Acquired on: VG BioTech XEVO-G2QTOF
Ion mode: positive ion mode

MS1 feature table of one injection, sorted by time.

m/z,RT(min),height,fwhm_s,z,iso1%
154.988,11.77,1.3e2,5,-,-
853.559,11.77,1.2e2,3,-,-
637.412,11.79,3.2e2,7,-,-
282.910,11.79,2.3e2,10,-,-
138.993,11.82,3.4e2,9,-,-
254.155,11.82,2.9e2,10,-,-
367.184,11.82,2.8e2,4,-,-
236.138,11.82,2.2e2,7,-,-
207.158,11.82,2.1e2,16,-,-
393.212,11.82,1.4e2,6,-,-
235.187,11.82,1.2e2,6,-,-
181.993,11.82,1.2e2,6,-,-
349.181,11.83,2.8e2,6,-,-
231.099,11.83,2.1e2,6,-,-
354.416,11.83,1.5e2,8,-,-
143.120,11.83,1.2e2,6,-,-
289.142,11.84,3.2e2,31,-,-
421.262,11.84,1.8e2,4,-,-
381.167,11.84,1.7e2,8,-,-
433.339,11.84,1.4e2,9,-,-
154.992,11.84,1.2e2,4,-,-
787.435,11.86,1.3e2,5,-,-
241.881,11.86,1.1e2,6,-,-
142.960,11.87,1.3e2,7,-,-
369.195,11.87,1.1e2,11,-,-
321.313,11.88,3.5e2,3,-,-
128.110,11.88,3.4e2,7,-,-
226.179,11.88,1.8e2,6,-,-
236.961,11.88,1.5e2,10,-,-
102.094,11.88,1.1e2,11,-,-
122.924,11.88,1.1e2,10,-,-
494.816,11.90,2.0e2,6,-,-
504.304,11.90,1.6e2,13,-,-
183.997,11.90,1.5e2,13,-,-
422.302,11.92,1.2e2,11,-,-
337.215,11.92,1.1e2,10,-,-
837.596,11.96,1.9e2,5,-,-
130.155,11.96,1.5e2,6,-,-
838.551,11.96,1.5e2,7,-,-
548.844,11.96,1.4e2,7,-,-
525.221,11.96,1.2e2,7,-,-
200.994,11.97,2.3e2,7,-,-
969.644,11.97,2.3e2,7,-,-
154.990,11.97,2.0e2,8,-,-
526.318,11.97,1.9e2,9,2,32
882.592,11.97,1.7e2,7,-,-
88.510,11.97,1.4e2,6,-,-
925.633,11.98,3.0e2,7,-,-
351.187,11.98,2.6e2,11,-,-
236.142,11.98,1.6e2,9,-,-
391.288,11.98,1.4e2,10,-,-
838.587,11.99,2.1e2,12,-,-
640.540,11.99,1.8e2,3,-,-
182.189,11.99,1.3e2,11,-,-
882.615,11.99,1.3e2,6,-,-
504.811,11.99,1.2e2,7,-,-
146.982,12.00,3.1e2,11,-,-
881.595,12.00,3.1e2,12,-,-
363.153,12.00,1.8e2,13,-,-
231.104,12.00,1.8e2,8,-,-
838.568,12.01,2.5e2,8,-,-
136.019,12.01,1.7e2,15,-,-
235.180,12.01,1.6e2,11,-,-
573.412,12.02,2.8e2,8,-,-
504.313,12.02,2.0e2,11,-,-
482.288,12.02,1.4e2,7,2,43
493.843,12.02,1.3e2,6,-,-
617.443,12.03,2.8e2,8,-,-
485.369,12.03,2.0e2,6,-,-
596.502,12.03,1.9e2,4,-,-
335.189,12.03,1.6e2,5,-,-
98.513,12.04,2.0e2,13,-,-
187.126,12.04,1.6e2,10,-,-
548.336,12.04,1.1e2,7,-,-
338.346,12.06,3.0e2,4,-,-
170.095,12.06,2.2e2,16,-,-
170.983,12.06,2.1e2,10,-,-
241.881,12.06,1.3e2,9,-,-
379.154,12.06,1.1e2,13,-,-
707.495,12.09,1.7e2,7,-,-
236.148,12.09,1.4e2,9,-,-
139.990,12.09,1.4e2,7,-,-
573.417,12.10,2.9e2,3,-,-
234.970,12.10,2.7e2,7,-,-
349.180,12.11,3.5e2,11,-,-
200.997,12.11,2.5e2,13,-,-
136.024,12.11,1.3e2,26,-,-
129.064,12.11,1.2e2,9,-,-
441.324,12.11,1.1e2,7,-,-
494.805,12.12,1.9e2,11,-,-
383.183,12.12,1.9e2,6,-,-
367.185,12.13,2.5e2,13,-,-
410.205,12.13,2.0e2,4,-,-
223.986,12.13,1.5e2,3,-,-
102.075,12.13,1.2e2,8,-,-
527.305,12.13,1.1e2,7,-,-
467.337,12.14,2.9e2,6,-,-
100.078,12.14,1.3e2,6,-,-
111.521,12.14,1.3e2,3,-,-
525.234,12.15,1.8e2,9,-,-
507.222,12.15,1.1e2,5,-,-
338.344,12.16,3.4e2,8,-,-
200.994,12.16,3.1e2,6,-,-
146.982,12.16,2.5e2,15,-,-
235.183,12.16,1.9e2,8,-,-
234.964,12.17,2.8e2,6,-,-
90.507,12.17,1.5e2,6,-,-
112.087,12.17,1.3e2,4,-,-
241.887,12.17,1.2e2,6,-,-
189.958,12.18,1.9e2,6,-,-
181.988,12.18,1.8e2,11,-,-
240.157,12.18,1.3e2,8,-,-
154.987,12.18,1.3e2,5,-,-
187.122,12.18,1.1e2,6,-,-
247.110,12.18,1.1e2,9,-,-
109.022,12.19,3.5e2,11,-,-
289.135,12.19,2.4e2,9,-,-
565.152,12.19,1.3e2,21,-,-
100.074,12.19,1.1e2,20,-,-
140.993,12.22,2.1e2,6,-,-
354.407,12.25,2.5e2,7,-,-
429.239,12.26,1.4e2,10,-,-
142.956,12.27,1.2e2,7,-,-
422.301,12.29,1.7e2,8,-,-
281.251,12.29,1.3e2,9,-,-
171.148,12.30,3.4e2,16,-,-
351.190,12.30,3.2e2,24,-,-
525.224,12.30,2.7e2,9,-,-
146.980,12.30,2.4e2,12,-,-
367.191,12.31,2.4e2,6,-,-
112.086,12.31,1.3e2,7,-,-
287.884,12.32,2.8e2,16,-,-
138.990,12.33,2.1e2,7,-,-
441.256,12.33,1.1e2,7,-,-
279.097,12.36,1.9e2,5,-,-
233.078,12.36,1.4e2,5,-,-
207.160,12.37,2.1e2,4,-,-
90.006,12.37,2.0e2,9,-,-
245.124,12.37,2.0e2,11,-,-
363.157,12.37,2.0e2,13,-,-
143.126,12.37,1.8e2,12,-,-
182.191,12.37,1.5e2,8,-,-
202.182,12.37,1.3e2,8,-,-
154.989,12.37,1.2e2,19,-,-
565.137,12.37,1.1e2,5,-,-
289.145,12.38,2.4e2,5,-,-
200.166,12.38,1.1e2,4,-,-
236.963,12.39,3.5e2,20,-,-
287.888,12.39,3.5e2,18,-,-
200.997,12.39,3.4e2,26,-,-
565.144,12.39,1.5e2,7,-,-
129.067,12.39,1.5e2,11,-,-
231.101,12.39,1.5e2,2,-,-
102.075,12.39,1.2e2,7,-,-
223.991,12.40,1.5e2,8,-,-
234.964,12.41,3.2e2,13,-,-
245.106,12.41,2.0e2,7,-,-
100.076,12.41,1.6e2,5,-,-
139.965,12.41,1.6e2,8,-,-
393.219,12.41,1.1e2,8,-,-
111.092,12.42,1.4e2,2,-,-
170.980,12.42,1.2e2,7,-,-
354.402,12.42,1.1e2,4,-,-
366.378,12.44,2.7e2,6,-,-
365.171,12.44,2.7e2,17,-,-
207.162,12.44,2.0e2,5,-,-
187.126,12.44,1.4e2,8,-,-
429.244,12.44,1.3e2,10,-,-
560.096,12.44,1.2e2,6,-,-
245.119,12.45,3.3e2,6,-,-
170.985,12.45,2.7e2,8,-,-
559.102,12.46,2.9e2,5,-,-
186.979,12.49,2.1e2,5,-,-
97.966,12.49,1.1e2,7,-,-
536.163,12.50,2.8e2,8,-,-
189.962,12.50,1.5e2,12,-,-
182.188,12.50,1.2e2,7,-,-
199.971,12.50,1.1e2,7,-,-
365.178,12.51,1.6e2,4,-,-
125.084,12.51,1.4e2,8,-,-
363.164,12.51,1.2e2,3,-,-
289.145,12.52,3.2e2,3,-,-
525.232,12.52,2.8e2,3,-,-
251.183,12.52,1.5e2,11,-,-
240.158,12.52,1.4e2,9,-,-
88.505,12.52,1.2e2,4,-,-
254.150,12.53,3.1e2,7,-,-
233.075,12.53,1.9e2,7,-,-
349.187,12.53,1.4e2,5,-,-
279.231,12.53,1.2e2,2,-,-
234.960,12.54,3.0e2,4,-,-
351.194,12.54,2.5e2,8,-,-
136.020,12.54,1.7e2,11,-,-
351.182,12.54,1.4e2,9,-,-
90.008,12.54,1.1e2,10,-,-
353.206,12.55,2.0e2,4,-,-
142.098,12.56,1.8e2,4,-,-
235.178,12.56,1.8e2,4,-,-
207.159,12.56,1.8e2,8,-,-
231.102,12.56,1.4e2,11,-,-
